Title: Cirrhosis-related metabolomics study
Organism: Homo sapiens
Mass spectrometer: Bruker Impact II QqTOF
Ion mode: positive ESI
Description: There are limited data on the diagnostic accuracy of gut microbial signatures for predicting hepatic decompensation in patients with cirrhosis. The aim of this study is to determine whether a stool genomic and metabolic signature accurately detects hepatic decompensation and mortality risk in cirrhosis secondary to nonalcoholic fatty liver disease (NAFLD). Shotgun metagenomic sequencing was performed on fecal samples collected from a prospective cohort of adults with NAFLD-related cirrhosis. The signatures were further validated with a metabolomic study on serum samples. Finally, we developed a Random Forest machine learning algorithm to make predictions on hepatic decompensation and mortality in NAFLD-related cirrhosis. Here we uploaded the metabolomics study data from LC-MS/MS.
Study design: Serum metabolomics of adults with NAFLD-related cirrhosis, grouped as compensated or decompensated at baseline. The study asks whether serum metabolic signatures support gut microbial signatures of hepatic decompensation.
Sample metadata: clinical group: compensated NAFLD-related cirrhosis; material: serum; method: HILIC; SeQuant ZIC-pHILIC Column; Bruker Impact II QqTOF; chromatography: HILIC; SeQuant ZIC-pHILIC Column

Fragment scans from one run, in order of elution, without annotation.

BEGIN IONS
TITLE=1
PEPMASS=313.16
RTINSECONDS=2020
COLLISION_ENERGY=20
91.06 100
311.21 32
END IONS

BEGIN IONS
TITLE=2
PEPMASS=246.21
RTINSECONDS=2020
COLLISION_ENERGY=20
246.21 100
END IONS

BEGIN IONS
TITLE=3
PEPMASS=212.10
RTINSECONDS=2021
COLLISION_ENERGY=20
212.10 100
END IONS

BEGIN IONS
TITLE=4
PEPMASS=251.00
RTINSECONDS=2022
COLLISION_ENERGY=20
196.97 52
223.98 93
241.99 100
250.99 44
END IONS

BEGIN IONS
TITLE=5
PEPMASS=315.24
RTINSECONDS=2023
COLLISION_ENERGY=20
91.06 100
149.03 28
315.24 30
END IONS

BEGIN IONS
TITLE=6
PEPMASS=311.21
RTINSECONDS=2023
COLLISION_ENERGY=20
91.06 100
149.03 48
223.12 26
311.21 47
END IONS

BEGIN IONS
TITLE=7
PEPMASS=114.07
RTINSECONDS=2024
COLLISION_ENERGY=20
70.07 100
114.07 63
END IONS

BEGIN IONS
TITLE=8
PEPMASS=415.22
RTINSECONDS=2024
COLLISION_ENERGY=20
119.09 100
END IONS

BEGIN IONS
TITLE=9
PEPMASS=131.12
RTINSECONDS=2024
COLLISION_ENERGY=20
86.10 100
131.12 20
END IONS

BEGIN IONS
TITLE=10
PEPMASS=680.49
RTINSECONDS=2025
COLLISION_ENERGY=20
607.40 23
608.40 12
663.46 100
664.47 59
665.47 17
END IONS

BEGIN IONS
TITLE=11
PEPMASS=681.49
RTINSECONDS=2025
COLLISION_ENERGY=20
607.40 16
608.40 11
663.46 100
664.47 49
665.47 12
END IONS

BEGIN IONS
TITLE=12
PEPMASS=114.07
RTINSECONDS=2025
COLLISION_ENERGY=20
70.07 54
114.07 100
END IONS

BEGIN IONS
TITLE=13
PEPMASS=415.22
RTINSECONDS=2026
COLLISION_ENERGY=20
119.09 100
135.09 29
END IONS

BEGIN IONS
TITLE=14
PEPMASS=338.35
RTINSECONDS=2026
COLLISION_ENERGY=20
90.06 100
338.35 90
END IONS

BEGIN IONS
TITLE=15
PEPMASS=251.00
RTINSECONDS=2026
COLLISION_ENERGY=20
196.97 59
223.98 100
241.99 82
251.00 60
END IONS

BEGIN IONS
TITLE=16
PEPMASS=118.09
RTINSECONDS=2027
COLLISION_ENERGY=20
72.08 100
END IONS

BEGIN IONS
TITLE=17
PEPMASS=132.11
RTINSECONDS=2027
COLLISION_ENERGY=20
86.10 100
END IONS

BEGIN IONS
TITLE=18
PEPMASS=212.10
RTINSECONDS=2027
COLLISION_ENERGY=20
168.08 92
212.10 100
END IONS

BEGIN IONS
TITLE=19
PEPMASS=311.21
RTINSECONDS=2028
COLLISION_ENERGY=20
91.06 100
311.21 46
END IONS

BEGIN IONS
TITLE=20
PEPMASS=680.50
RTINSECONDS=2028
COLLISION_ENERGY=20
607.40 22
608.41 9
663.46 100
664.47 36
665.47 15
END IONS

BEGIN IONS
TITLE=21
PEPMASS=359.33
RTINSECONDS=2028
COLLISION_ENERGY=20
163.08 100
END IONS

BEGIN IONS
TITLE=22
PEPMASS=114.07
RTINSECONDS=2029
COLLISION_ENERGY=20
70.07 99
114.07 100
END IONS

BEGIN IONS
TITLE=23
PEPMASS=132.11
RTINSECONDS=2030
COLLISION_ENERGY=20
86.10 100
END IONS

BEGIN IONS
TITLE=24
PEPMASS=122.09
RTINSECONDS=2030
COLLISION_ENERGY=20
84.05 36
122.10 100
END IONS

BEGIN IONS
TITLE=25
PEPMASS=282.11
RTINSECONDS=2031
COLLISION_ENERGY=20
73.03 87
282.11 100
END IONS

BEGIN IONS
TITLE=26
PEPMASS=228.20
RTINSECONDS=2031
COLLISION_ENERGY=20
67.06 79
81.07 70
95.09 100
109.11 76
END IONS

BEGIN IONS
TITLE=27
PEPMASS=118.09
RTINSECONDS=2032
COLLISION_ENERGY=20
72.08 100
END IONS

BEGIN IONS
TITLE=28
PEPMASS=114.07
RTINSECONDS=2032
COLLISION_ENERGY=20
70.07 100
114.07 100
END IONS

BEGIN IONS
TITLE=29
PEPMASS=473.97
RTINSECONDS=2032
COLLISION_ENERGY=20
464.97 67
473.97 100
END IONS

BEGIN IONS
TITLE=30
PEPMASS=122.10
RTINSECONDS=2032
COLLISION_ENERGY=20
122.10 100
END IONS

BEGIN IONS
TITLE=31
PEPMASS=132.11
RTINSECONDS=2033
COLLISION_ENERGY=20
86.10 100
END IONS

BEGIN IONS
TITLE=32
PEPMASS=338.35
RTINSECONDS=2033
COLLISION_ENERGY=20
90.06 100
338.35 71
END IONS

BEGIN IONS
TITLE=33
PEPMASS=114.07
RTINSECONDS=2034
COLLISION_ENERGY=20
70.07 85
114.07 100
END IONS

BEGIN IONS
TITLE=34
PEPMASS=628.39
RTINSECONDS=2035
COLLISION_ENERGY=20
628.38 100
END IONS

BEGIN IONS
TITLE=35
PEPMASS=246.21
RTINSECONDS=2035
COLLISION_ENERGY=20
88.08 77
246.21 100
END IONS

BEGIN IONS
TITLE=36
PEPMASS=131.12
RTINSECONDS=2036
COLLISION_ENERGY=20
86.10 100
131.12 16
END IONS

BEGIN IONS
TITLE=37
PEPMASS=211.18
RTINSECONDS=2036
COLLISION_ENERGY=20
168.08 100
END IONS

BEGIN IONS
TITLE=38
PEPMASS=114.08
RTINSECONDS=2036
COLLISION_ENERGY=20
70.07 83
114.07 100
END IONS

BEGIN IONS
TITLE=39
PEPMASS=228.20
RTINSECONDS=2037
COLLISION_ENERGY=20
67.06 48
81.07 76
95.09 100
END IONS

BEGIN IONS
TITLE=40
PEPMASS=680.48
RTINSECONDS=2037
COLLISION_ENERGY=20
607.40 17
663.46 100
664.47 49
665.47 8
END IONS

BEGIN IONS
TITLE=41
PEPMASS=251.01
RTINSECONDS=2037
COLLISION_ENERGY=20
196.97 58
223.98 93
241.99 100
250.99 38
END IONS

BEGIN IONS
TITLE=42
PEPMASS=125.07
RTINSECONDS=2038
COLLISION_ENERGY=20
84.05 97
108.05 86
125.07 100
END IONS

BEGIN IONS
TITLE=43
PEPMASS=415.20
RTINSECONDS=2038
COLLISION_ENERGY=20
119.09 100
END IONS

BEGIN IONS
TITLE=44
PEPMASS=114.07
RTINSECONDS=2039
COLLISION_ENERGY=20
70.07 55
114.07 100
END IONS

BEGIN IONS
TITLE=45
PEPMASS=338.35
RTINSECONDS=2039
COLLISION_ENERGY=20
90.06 73
338.35 100
END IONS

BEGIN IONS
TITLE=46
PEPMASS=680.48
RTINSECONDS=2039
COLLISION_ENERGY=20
607.40 23
608.40 10
663.46 100
664.47 61
665.47 12
END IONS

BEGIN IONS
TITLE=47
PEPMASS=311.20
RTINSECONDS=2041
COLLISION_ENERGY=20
91.06 100
149.03 39
311.21 34
END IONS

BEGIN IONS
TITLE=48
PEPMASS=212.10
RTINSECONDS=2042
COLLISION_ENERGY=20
212.10 100
END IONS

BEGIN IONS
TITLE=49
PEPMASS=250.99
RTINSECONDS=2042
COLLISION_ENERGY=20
196.97 61
223.98 100
241.99 58
250.99 41
END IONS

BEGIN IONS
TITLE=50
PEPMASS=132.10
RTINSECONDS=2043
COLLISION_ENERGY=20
69.07 21
86.10 100
89.08 15
END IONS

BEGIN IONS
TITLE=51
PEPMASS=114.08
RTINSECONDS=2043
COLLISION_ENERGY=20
70.07 75
114.07 100
END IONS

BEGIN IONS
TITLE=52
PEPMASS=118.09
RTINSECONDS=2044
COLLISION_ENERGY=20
72.08 100
END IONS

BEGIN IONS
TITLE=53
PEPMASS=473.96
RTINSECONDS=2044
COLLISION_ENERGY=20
464.96 82
473.96 100
END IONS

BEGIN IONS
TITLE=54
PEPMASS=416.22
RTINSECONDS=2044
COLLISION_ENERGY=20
119.09 100
END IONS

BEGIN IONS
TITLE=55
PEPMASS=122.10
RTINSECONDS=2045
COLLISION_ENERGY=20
122.10 100
END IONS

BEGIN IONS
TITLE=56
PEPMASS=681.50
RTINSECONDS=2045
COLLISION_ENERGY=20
607.40 20
608.41 9
663.46 100
664.47 49
665.47 17
END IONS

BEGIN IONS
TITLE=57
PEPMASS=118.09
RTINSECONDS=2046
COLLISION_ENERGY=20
72.08 100
END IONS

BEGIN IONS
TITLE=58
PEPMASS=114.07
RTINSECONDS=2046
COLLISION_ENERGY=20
70.07 100
114.07 85
END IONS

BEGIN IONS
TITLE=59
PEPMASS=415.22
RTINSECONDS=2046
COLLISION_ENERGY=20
119.09 100
END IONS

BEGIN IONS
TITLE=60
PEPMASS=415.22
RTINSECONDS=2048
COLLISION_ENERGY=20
119.09 100
END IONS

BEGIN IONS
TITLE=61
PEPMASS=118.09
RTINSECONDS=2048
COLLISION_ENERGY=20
70.07 16
72.08 100
END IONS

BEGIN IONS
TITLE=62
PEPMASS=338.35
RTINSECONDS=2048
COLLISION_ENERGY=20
69.07 65
90.06 100
338.35 76
END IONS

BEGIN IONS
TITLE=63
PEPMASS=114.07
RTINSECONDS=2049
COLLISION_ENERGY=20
70.07 100
114.07 66
END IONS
